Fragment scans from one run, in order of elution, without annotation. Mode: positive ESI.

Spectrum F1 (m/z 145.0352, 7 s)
62.930 73
84.960 563
97.008 68
102.970 90
121.966 369
122.019 999

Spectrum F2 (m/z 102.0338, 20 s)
56.965 230
60.045 43
71.952 144
74.060 45
84.960 999
97.008 165

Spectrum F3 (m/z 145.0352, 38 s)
62.930 61
84.960 687
97.008 59
102.970 123
104.009 48
121.966 305
122.019 999

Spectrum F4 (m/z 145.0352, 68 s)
84.960 543
97.008 64
102.970 102
121.966 228
122.019 999

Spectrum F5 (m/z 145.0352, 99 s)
84.960 488
97.008 68
102.970 111
121.966 273
122.019 999

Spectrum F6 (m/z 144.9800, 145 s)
62.930 202
103.956 126
121.966 999
144.982 57

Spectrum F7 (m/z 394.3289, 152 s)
64.978 34
82.942 31
92.984 33
394.329 999

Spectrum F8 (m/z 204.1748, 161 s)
72.938 67
113.964 999
131.974 413
154.990 106
204.175 377

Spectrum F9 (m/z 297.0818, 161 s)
55.055 397
57.070 456
74.880 423
82.957 475
89.988 457
121.102 711
167.957 566
168.834 512
267.000 581
283.032 999

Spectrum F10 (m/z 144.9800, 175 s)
62.930 166
103.956 109
121.966 999
144.982 66

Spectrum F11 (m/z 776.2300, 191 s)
73.047 525
91.057 999
149.045 154
167.056 345
223.064 338
225.044 248
281.052 115
285.009 531
299.062 682
355.070 730
356.070 135
359.028 496
371.099 218
429.089 117

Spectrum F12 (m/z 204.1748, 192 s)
102.955 47
113.964 461
131.975 124
196.211 50
204.175 999

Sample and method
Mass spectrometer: Q Exactive
Run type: blank
Project: ONR Primary - Rat - fecal
